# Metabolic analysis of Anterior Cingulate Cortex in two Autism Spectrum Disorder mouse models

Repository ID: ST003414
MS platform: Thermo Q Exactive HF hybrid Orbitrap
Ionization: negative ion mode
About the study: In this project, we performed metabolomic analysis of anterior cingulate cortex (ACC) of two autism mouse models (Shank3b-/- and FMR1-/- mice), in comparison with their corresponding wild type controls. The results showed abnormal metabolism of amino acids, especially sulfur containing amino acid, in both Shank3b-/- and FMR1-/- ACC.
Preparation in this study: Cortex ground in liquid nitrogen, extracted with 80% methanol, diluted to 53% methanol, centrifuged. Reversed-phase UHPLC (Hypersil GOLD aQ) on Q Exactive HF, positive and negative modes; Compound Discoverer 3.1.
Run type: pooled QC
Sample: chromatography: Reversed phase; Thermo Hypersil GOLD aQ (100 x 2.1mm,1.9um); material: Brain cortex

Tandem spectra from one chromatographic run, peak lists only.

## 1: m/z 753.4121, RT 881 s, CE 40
(76.0640,0.266)
(105.8923,0.221)
(302.3003,1.000)
(307.9553,0.246)
(507.3207,0.283)
(509.1836,0.470)

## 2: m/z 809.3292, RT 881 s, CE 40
(57.0725,0.147)
(78.9596,0.195)
(89.0243,0.249)
(99.9264,0.154)
(116.9290,1.000)
(119.0790,0.193)
(132.9296,0.193)
(302.2833,0.549)
(351.6811,0.159)
(809.3265,0.260)

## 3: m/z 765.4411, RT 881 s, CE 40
(62.0080,0.215)
(155.9030,0.214)
(209.8025,0.233)
(218.9068,0.193)
(284.1920,0.225)
(302.3032,0.864)
(437.2009,1.000)
(494.7870,0.230)

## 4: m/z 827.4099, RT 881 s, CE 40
(72.8970,0.241)
(80.0182,0.262)
(140.1739,0.277)
(146.8899,0.247)
(159.8952,0.233)
(302.2904,1.000)
(340.8995,0.283)
(615.7280,0.290)
(741.8912,0.284)

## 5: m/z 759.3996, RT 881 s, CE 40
(69.8801,0.392)
(115.9215,0.392)
(146.1456,0.360)
(302.2718,0.793)
(302.3069,1.000)
(451.1643,0.535)

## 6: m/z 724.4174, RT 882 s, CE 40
(59.0137,0.174)
(78.9592,0.260)
(192.2416,0.115)
(255.2393,0.113)
(302.2837,0.352)
(302.3192,0.141)
(302.8741,0.128)
(303.2328,0.789)
(304.2364,0.483)
(479.1929,0.202)
(480.1947,0.499)
(532.2372,0.112)
(724.4130,1.000)

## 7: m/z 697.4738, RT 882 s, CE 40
(105.0819,0.065)
(208.9421,0.088)
(302.2863,0.153)
(303.2336,1.000)
(376.9862,0.077)
(411.2025,0.554)

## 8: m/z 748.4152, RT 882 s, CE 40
(58.0358,0.288)
(59.0141,0.485)
(78.9592,0.647)
(117.0963,0.270)
(118.1009,0.287)
(217.2533,0.339)
(283.2444,0.405)
(302.2735,0.596)
(302.3131,0.729)
(313.8294,0.298)
(327.2340,0.825)
(365.3212,0.300)
(748.4096,1.000)

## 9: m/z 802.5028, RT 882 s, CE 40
(59.0140,0.192)
(60.9329,0.166)
(78.9593,0.334)
(149.1242,0.196)
(215.9734,0.183)
(255.2339,1.000)
(302.3050,0.584)
(452.2779,0.732)
(452.4757,0.191)
(545.8455,0.183)
(622.8979,0.228)

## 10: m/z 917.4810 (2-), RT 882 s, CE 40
(126.0564,0.049)
(138.0560,0.025)
(142.0516,0.056)
(154.0514,0.055)
(168.0665,0.023)
(208.9570,0.017)
(290.0886,0.243)
(291.0950,0.020)
(302.3022,0.026)
(308.2961,0.023)
(458.6878,0.017)
(917.4812,1.000)
(1544.8695,0.184)
(1545.8788,0.114)

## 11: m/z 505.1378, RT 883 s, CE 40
(99.9258,0.108)
(142.9263,0.128)
(176.0204,0.105)
(177.0174,0.174)
(302.2943,0.354)
(335.9417,0.139)
(505.1386,1.000)

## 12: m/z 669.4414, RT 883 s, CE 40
(80.9643,0.034)
(80.9815,0.033)
(120.9773,0.372)
(122.8750,0.036)
(125.9078,0.035)
(138.9883,0.098)
(223.2322,0.039)
(224.1497,0.038)
(233.8329,0.040)
(302.2871,0.096)
(303.2332,0.422)
(365.2007,1.000)
(377.7775,0.042)

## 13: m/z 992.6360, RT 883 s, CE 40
(136.1724,0.142)
(194.8598,0.170)
(302.2962,0.695)
(303.2318,0.240)
(329.2301,0.165)
(329.2713,0.184)
(339.1999,0.168)
(429.8068,0.180)
(914.6041,0.194)
(992.6349,1.000)

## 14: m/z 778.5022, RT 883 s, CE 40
(78.9593,0.228)
(138.8185,0.076)
(255.2342,1.000)
(294.9076,0.082)
(302.2930,0.259)
(452.2793,0.838)
(626.2709,0.085)

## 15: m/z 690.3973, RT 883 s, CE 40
(72.0211,0.096)
(99.9263,1.000)
(115.9210,0.231)
(116.9291,0.120)
(129.9019,0.116)
(208.7908,0.108)
(302.2953,0.193)
(386.1563,0.426)
(419.1558,0.238)
(452.3735,0.106)
(690.3973,0.505)

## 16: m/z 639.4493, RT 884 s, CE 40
(59.0140,0.049)
(78.9595,0.017)
(92.9677,0.011)
(205.1977,0.017)
(259.2437,0.054)
(302.2791,0.029)
(303.1923,0.020)
(303.2333,1.000)
(303.2742,0.028)
(363.1506,0.083)
(379.1477,0.021)
(395.1759,0.197)

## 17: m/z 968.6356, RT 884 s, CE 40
(250.7733,0.024)
(259.2444,0.028)
(302.2838,0.099)
(303.2338,0.199)
(304.2374,0.037)
(349.7707,0.022)
(398.0442,0.033)
(543.8479,0.025)
(686.8949,0.027)
(933.5314,0.025)
(968.6346,1.000)

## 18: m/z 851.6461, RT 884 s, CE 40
(59.0140,0.028)
(78.9591,0.018)
(101.1375,0.024)
(170.1653,0.015)
(259.2433,0.045)
(278.2328,0.016)
(302.2751,0.042)
(303.1922,0.029)
(303.2332,1.000)
(477.9213,0.017)
(606.2548,0.018)
(607.3732,0.021)

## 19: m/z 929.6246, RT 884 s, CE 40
(78.9591,0.034)
(115.0406,0.036)
(202.9746,0.034)
(210.9560,0.070)
(302.2863,0.092)
(303.2331,0.203)
(318.2857,0.031)
(363.1501,0.345)
(365.1271,0.083)
(378.6711,0.035)
(381.1598,1.000)
(419.8521,0.036)
(625.3822,0.955)
(810.5292,0.030)

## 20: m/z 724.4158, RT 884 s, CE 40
(53.9955,0.079)
(59.0140,0.214)
(302.3038,0.202)
(303.2345,0.662)
(304.2371,0.315)
(340.0670,0.069)
(479.1946,0.116)
(480.1972,0.156)
(685.8543,0.073)
(724.4151,1.000)

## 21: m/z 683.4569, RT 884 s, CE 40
(134.9931,0.590)
(167.8095,0.175)
(234.2651,0.155)
(302.3002,0.542)
(303.2334,1.000)
(332.9503,0.165)
(365.2010,0.304)
(379.2167,0.609)

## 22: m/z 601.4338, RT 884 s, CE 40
(146.6763,0.051)
(256.9333,0.051)
(279.2339,1.000)
(302.3076,0.152)

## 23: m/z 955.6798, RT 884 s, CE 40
(224.7787,0.096)
(302.2927,0.150)
(303.2343,0.249)
(308.0076,0.078)
(612.7228,0.079)
(629.4569,1.000)
(645.5280,0.077)
(654.8736,0.073)

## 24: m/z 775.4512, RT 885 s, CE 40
(78.9595,0.394)
(208.9760,0.417)
(226.9873,0.817)
(255.2333,0.943)
(256.2399,0.350)
(279.2340,0.980)
(280.2377,0.432)
(302.2709,0.408)
(302.3118,0.448)
(303.2337,0.439)
(381.1611,0.678)
(471.2097,1.000)
(480.3104,0.726)
(481.3119,0.685)

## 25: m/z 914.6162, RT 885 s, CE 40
(101.0249,0.886)
(302.2832,1.000)
(303.2342,0.898)
(515.1980,0.338)
(721.5692,0.350)

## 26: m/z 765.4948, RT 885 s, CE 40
(83.8743,0.336)
(172.9466,0.344)
(174.0237,0.329)
(175.0213,1.000)
(285.1443,0.364)
(302.2736,0.722)
(302.3104,0.766)
(461.2475,0.962)

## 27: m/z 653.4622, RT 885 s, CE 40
(62.9899,0.143)
(115.9214,0.151)
(217.7889,0.174)
(302.2689,0.216)
(302.3041,0.465)
(302.7727,0.167)
(303.2339,1.000)
(347.0557,0.177)
(409.1929,0.215)
(489.5449,0.166)

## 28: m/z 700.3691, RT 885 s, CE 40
(109.8986,0.142)
(111.8902,0.165)
(127.0528,0.156)
(256.9646,0.164)
(302.2967,0.427)
(303.2325,0.294)
(532.9763,0.177)
(650.0767,0.196)
(680.1360,0.164)
(700.3746,1.000)

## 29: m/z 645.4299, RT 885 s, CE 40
(71.8895,0.172)
(92.9738,0.183)
(302.2920,0.511)
(303.2338,1.000)

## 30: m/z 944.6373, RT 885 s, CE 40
(127.1503,0.150)
(299.0956,0.179)
(302.2999,0.661)
(303.2344,0.177)
(456.9800,0.154)
(640.4008,0.308)
(944.6430,1.000)

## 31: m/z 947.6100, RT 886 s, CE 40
(78.9592,0.171)
(94.9103,0.091)
(101.1390,0.111)
(156.2000,0.090)
(255.2340,1.000)
(300.3438,0.103)
(302.2720,0.190)
(302.3083,0.206)
(452.2776,0.886)
(624.8000,0.096)
(791.0405,0.122)

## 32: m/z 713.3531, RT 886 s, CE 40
(57.0590,0.280)
(72.9651,0.251)
(78.9595,0.282)
(80.9657,0.276)
(100.9649,0.294)
(101.0245,0.429)
(131.0352,0.398)
(152.9962,0.338)
(302.2755,0.334)
(302.3064,0.424)
(713.3554,1.000)

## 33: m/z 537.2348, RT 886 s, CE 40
(124.1193,0.417)
(172.9424,0.393)
(301.2417,0.496)
(302.2716,0.567)
(302.3071,1.000)
(357.1613,0.370)
(434.9766,0.372)

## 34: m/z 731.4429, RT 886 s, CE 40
(59.0142,1.000)
(166.8421,0.367)
(271.7718,0.372)
(298.8390,0.420)
(302.2714,0.537)
(302.3052,0.523)
(319.1780,0.422)
(509.3653,0.391)

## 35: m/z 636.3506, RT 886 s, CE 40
(59.0141,1.000)
(88.0300,0.069)
(97.0379,0.067)
(101.1323,0.069)
(103.0709,0.073)
(141.0173,0.833)
(141.0446,0.069)
(172.9377,0.074)
(255.2359,0.077)
(302.2707,0.092)
(302.3035,0.159)
(496.8383,0.078)

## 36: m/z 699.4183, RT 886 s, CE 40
(59.0138,0.294)
(99.9817,0.242)
(275.8075,0.231)
(279.2327,0.721)
(302.2984,1.000)
(303.2319,0.634)
(376.4328,0.263)
(497.4441,0.246)
(537.2125,0.245)
(543.0911,0.221)
(599.3051,0.274)

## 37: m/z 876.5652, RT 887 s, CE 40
(63.0053,0.119)
(73.0493,0.131)
(86.0091,0.132)
(96.9605,0.285)
(302.2896,0.253)
(323.2971,0.121)
(361.2201,0.140)
(381.2332,1.000)

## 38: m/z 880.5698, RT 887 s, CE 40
(68.0300,0.346)
(78.9593,0.424)
(156.1185,0.324)
(281.2731,0.333)
(298.9835,0.349)
(302.2873,1.000)
(303.2325,0.479)
(385.2324,0.792)
(754.9205,0.347)

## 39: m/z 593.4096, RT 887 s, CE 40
(133.0849,0.344)
(217.2554,0.385)
(255.1920,0.354)
(302.2996,1.000)

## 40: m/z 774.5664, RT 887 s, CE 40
(78.9593,0.146)
(120.0753,0.013)
(152.9961,0.033)
(168.0434,0.026)
(224.0697,0.068)
(242.0803,0.022)
(255.2337,0.926)
(279.2337,0.968)
(302.2784,0.011)
(480.3102,1.000)

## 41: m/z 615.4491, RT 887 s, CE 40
(96.0258,0.014)
(198.2503,0.016)
(279.2339,1.000)
(302.2809,0.042)
(302.3139,0.019)
(371.2417,0.031)
(445.9265,0.017)
(458.9496,0.016)

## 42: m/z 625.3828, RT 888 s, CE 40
(113.9273,0.017)
(115.9211,0.041)
(130.9445,0.016)
(210.9559,0.072)
(302.2778,0.030)
(302.3145,0.024)
(303.2346,0.077)
(363.1495,0.321)
(365.1277,0.060)
(381.1032,0.030)
(381.1601,1.000)
(381.2180,0.021)
(609.3564,0.018)
(625.3823,0.229)

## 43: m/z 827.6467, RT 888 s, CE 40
(279.2338,1.000)
(302.2697,0.059)
(302.3033,0.095)
(574.2969,0.053)

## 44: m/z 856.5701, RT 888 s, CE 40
(71.9168,0.282)
(78.9591,0.297)
(156.0371,0.261)
(271.2082,0.276)
(279.2322,0.709)
(302.3081,1.000)
(350.3924,0.323)
(361.2355,0.828)
(433.4237,0.282)
(501.4822,0.338)
(853.7519,0.281)

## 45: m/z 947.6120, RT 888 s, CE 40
(78.9592,0.281)
(152.9982,0.272)
(208.8033,0.253)
(255.2338,1.000)
(302.2707,0.290)
(302.3045,0.429)
(452.2785,0.587)

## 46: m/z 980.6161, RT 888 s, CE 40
(101.1381,0.166)
(292.2889,0.208)
(297.7812,0.170)
(302.2755,0.386)
(302.3158,0.239)
(461.8672,0.153)
(485.2836,1.000)

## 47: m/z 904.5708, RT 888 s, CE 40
(78.9593,0.606)
(96.9698,0.063)
(103.9585,0.032)
(152.9963,1.000)
(302.2839,0.111)
(409.2369,0.676)

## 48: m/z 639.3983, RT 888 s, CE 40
(78.9594,0.121)
(106.1116,0.049)
(224.9719,0.059)
(302.2875,0.166)
(303.2336,0.120)
(363.1492,0.375)
(374.2388,0.052)
(391.0511,0.063)
(395.1207,0.065)
(395.1756,1.000)
(579.2048,0.076)
(639.3969,0.409)

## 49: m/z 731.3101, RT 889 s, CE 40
(54.9937,0.199)
(59.0138,0.949)
(78.9595,0.265)
(84.9198,0.202)
(85.8821,0.213)
(94.9516,0.232)
(121.0417,0.202)
(235.9736,0.590)
(302.2835,1.000)
(671.5648,0.308)

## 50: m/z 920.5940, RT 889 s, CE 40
(96.9540,0.081)
(96.9602,0.465)
(122.1182,0.078)
(132.0662,0.074)
(302.3025,0.186)
(306.3603,0.082)
(425.2574,1.000)
(674.9513,0.101)

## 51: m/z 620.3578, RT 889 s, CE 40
(51.9010,0.299)
(70.0323,0.268)
(76.8822,0.278)
(78.9593,0.644)
(113.0614,0.313)
(157.8280,0.337)
(198.9807,0.329)
(255.2338,0.520)
(281.2480,0.554)
(302.2845,1.000)
(408.2726,0.323)
(442.3929,0.426)

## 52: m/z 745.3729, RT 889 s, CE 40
(78.9590,0.368)
(158.1340,0.298)
(281.2491,0.479)
(302.3085,0.594)
(464.2945,0.318)
(651.7872,0.362)
(685.3453,1.000)

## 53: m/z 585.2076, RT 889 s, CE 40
(80.9698,0.458)
(140.0312,0.400)
(302.3078,1.000)
(336.2032,0.383)
(585.2092,0.485)

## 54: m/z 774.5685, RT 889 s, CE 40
(78.9592,0.160)
(124.1483,0.037)
(152.8573,0.033)
(152.9958,0.052)
(224.0709,0.060)
(255.2337,0.943)
(272.2161,0.036)
(279.2339,0.965)
(302.2887,0.202)
(326.6729,0.036)
(401.0716,0.039)
(480.3106,1.000)
(495.3076,0.035)

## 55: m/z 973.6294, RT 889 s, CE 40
(78.9593,0.177)
(128.8571,0.023)
(140.0119,0.037)
(172.9478,0.028)
(196.0384,0.081)
(245.0168,0.029)
(281.2494,0.887)
(284.8525,0.024)
(302.3011,0.084)
(431.8386,0.030)
(478.2944,1.000)

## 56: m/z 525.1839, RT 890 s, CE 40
(78.9593,0.198)
(115.9212,0.625)
(116.9287,1.000)
(139.8256,0.089)
(152.9966,0.146)
(172.9494,0.109)
(180.8907,0.514)
(190.9847,0.096)
(302.2919,0.386)
(512.6229,0.096)

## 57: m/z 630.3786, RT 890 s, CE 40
(81.9667,0.289)
(84.0333,0.304)
(129.9054,0.317)
(151.1013,0.275)
(302.2785,0.756)
(302.3130,0.328)
(331.2644,1.000)
(556.3396,0.414)

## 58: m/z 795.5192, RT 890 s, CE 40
(76.0192,0.333)
(80.0355,0.425)
(238.0523,0.452)
(273.7868,0.376)
(281.2473,0.452)
(302.2974,1.000)
(349.1207,0.402)
(795.5278,0.429)

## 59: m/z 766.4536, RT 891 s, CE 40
(78.9593,0.298)
(129.9107,0.242)
(135.0821,0.243)
(255.2344,0.630)
(302.2865,1.000)
(303.2332,0.318)
(372.2169,0.208)
(713.2205,0.249)

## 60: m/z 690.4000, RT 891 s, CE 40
(66.0426,0.366)
(78.9591,0.655)
(107.0017,0.435)
(113.0067,0.452)
(255.2340,0.731)
(302.2740,0.940)
(302.3118,1.000)
(480.3032,0.647)

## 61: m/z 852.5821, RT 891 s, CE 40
(63.0310,0.488)
(78.9592,0.546)
(268.8224,0.446)
(281.2499,0.718)
(302.2786,1.000)
(303.2321,0.628)
(487.4101,0.486)
(506.4253,0.428)
(608.3702,0.727)
(829.7921,0.479)

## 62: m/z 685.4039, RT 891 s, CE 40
(75.0940,0.039)
(78.9593,0.056)
(107.1313,0.047)
(210.9566,0.067)
(302.2863,0.106)
(363.1490,0.350)
(365.1271,0.067)
(381.1602,1.000)
(403.6876,0.044)
(441.1230,0.066)
(530.2662,0.051)
(581.5568,0.054)
(609.3595,0.062)
(625.3825,0.561)

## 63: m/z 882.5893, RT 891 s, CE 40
(62.0211,0.398)
(78.9594,0.810)
(281.2475,0.453)
(302.3011,1.000)
(506.9051,0.430)

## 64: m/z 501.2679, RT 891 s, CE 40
(73.0750,0.161)
(115.9212,1.000)
(116.9286,0.404)
(302.2771,0.490)
(501.2679,0.263)

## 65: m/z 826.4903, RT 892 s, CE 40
(261.9913,0.433)
(302.2697,1.000)
(302.3104,0.815)
(494.2324,0.418)
(524.7947,0.494)
(616.7506,0.497)
(826.4810,0.618)

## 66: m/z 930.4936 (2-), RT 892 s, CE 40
(152.9962,1.000)
(154.4692,0.154)
(161.4317,0.154)
(202.9705,0.191)
(283.2657,0.184)
(302.2755,0.344)
(302.3149,0.274)
(409.2361,0.280)
(435.2498,0.190)
(637.1052,0.154)
(856.5258,0.199)
(878.1786,0.168)
(930.4902,0.883)
(1367.0295,0.168)

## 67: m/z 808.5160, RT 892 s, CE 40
(66.0482,0.390)
(78.9592,0.701)
(152.9968,0.751)
(281.2499,0.493)
(302.2928,1.000)
(369.3967,0.366)
(524.2292,0.411)
(650.2125,0.397)
(780.9418,0.394)

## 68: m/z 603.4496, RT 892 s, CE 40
(267.2334,1.000)
(302.2711,0.372)
(302.3123,0.410)

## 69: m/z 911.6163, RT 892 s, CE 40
(78.9594,0.318)
(265.8334,0.356)
(302.2996,1.000)
(305.7522,0.375)
(715.8829,0.386)

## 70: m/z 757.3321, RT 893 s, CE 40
(85.8948,0.341)
(115.9209,1.000)
(130.9447,0.423)
(141.1880,0.322)
(302.3043,0.972)
(553.6230,0.359)
(571.4219,0.323)
(590.3951,0.354)

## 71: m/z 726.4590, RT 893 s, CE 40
(58.9425,0.431)
(145.8184,0.536)
(157.0875,0.708)
(240.7397,0.620)
(255.2328,1.000)
(281.2492,0.938)
(384.8165,0.485)
(394.2318,0.552)
(446.9221,0.550)
(524.9518,0.560)
(620.3932,0.846)

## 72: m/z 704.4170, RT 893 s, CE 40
(255.2337,1.000)
(302.2776,0.917)
(467.9931,0.452)
(527.2972,0.444)

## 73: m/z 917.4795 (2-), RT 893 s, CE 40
(171.8431,0.065)
(221.6199,0.069)
(285.0042,0.073)
(290.0878,0.263)
(302.2836,0.247)
(360.6809,0.068)
(427.9328,0.075)
(690.8935,0.080)
(749.9715,0.075)
(843.5668,0.103)
(917.4746,1.000)
(1014.2748,0.074)
(1543.8099,0.100)
(1544.8674,0.145)

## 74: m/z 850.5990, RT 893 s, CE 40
(68.9943,0.149)
(78.9592,0.360)
(281.2490,0.603)
(302.2827,0.500)
(329.2505,0.566)
(364.4283,0.201)
(506.3232,1.000)

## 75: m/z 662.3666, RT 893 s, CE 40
(59.0140,1.000)
(129.9109,0.106)
(141.0175,0.711)
(236.2951,0.117)
(302.2773,0.347)
(302.3162,0.240)
(436.2477,0.128)

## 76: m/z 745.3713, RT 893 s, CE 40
(115.1320,0.238)
(254.1150,0.243)
(281.2430,0.233)
(302.2900,1.000)
(501.0893,0.302)
(685.3457,0.427)
(695.4141,0.239)

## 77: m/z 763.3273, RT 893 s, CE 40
(255.2358,0.153)
(274.8818,1.000)
(302.2823,0.656)
(420.7272,0.169)
(501.0954,0.250)
(519.1049,0.268)

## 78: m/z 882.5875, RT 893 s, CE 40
(78.9592,0.544)
(135.9340,0.286)
(175.0018,0.312)
(253.1909,0.305)
(302.3057,1.000)
(320.2047,0.345)

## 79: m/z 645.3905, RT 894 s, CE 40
(78.9593,0.116)
(79.9568,0.145)
(96.9604,0.565)
(208.7937,0.153)
(302.3016,0.294)
(401.2354,0.122)
(479.0617,0.130)
(645.3934,1.000)

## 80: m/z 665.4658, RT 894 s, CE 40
(57.0831,0.224)
(78.9592,0.426)
(214.2230,0.286)
(258.7209,0.242)
(302.2967,1.000)
(343.3329,0.289)

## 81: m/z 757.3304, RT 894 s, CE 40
(59.0139,0.885)
(61.9986,0.275)
(78.9596,0.397)
(92.8632,0.248)
(115.9213,1.000)
(130.9445,0.364)
(279.2324,0.297)
(302.2962,0.762)
(420.3940,0.321)
(702.7031,0.263)

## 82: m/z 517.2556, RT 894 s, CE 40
(76.9288,0.088)
(78.9592,0.542)
(109.0926,0.089)
(152.9965,1.000)
(199.9594,0.094)
(302.3076,0.294)
(435.2509,0.456)

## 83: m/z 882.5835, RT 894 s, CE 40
(63.0337,0.465)
(78.9593,0.500)
(145.0911,0.505)
(152.9949,0.759)
(161.1511,0.524)
(293.7200,0.463)
(294.3499,0.607)
(302.2790,0.969)
(382.1639,0.486)
(626.3848,1.000)
(781.2936,0.510)

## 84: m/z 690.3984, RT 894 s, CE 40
(63.8971,0.207)
(78.9591,0.601)
(96.9600,0.240)
(281.2459,0.302)
(302.2861,1.000)
(463.3288,0.226)

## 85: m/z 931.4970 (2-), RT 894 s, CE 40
(142.8366,0.156)
(152.9963,0.422)
(156.3583,0.158)
(196.0411,0.143)
(207.9027,0.131)
(290.0901,0.169)
(302.2706,0.374)
(302.3127,0.334)
(381.1599,0.319)
(436.2830,0.545)
(674.4449,0.157)
(844.4694,0.226)
(931.4963,1.000)
(1066.6412,0.177)

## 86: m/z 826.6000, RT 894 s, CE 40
(64.0528,0.172)
(78.9593,0.367)
(149.1207,0.177)
(255.2340,0.202)
(281.2487,0.858)
(302.2903,0.690)
(305.2501,1.000)
(506.3276,0.853)

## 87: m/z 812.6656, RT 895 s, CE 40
(72.0380,0.409)
(152.9968,0.805)
(214.2232,0.401)
(302.3099,1.000)
(315.9895,0.478)

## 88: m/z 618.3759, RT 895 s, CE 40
(77.0218,0.631)
(78.9596,0.754)
(97.0996,0.505)
(165.8638,0.530)
(255.2322,0.517)
(302.2685,0.504)
(302.3035,1.000)
(509.7081,0.543)

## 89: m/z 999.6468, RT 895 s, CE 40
(75.9596,0.462)
(121.9056,0.418)
(281.2492,0.898)
(302.2764,1.000)
(332.7531,0.465)
(405.9283,0.507)
(478.2924,0.789)
(716.5167,0.490)
(888.7853,0.471)

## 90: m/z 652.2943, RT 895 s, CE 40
(56.0756,0.028)
(78.9593,0.032)
(100.9341,0.051)
(115.9210,1.000)
(130.9447,0.578)
(196.8510,0.034)
(255.2333,0.052)
(302.2937,0.119)

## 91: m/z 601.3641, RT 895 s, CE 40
(50.9848,0.047)
(79.9576,0.102)
(96.9603,0.574)
(263.9821,0.051)
(302.2816,0.250)
(357.2263,0.073)
(427.9825,0.056)
(512.3661,0.060)
(601.3630,1.000)
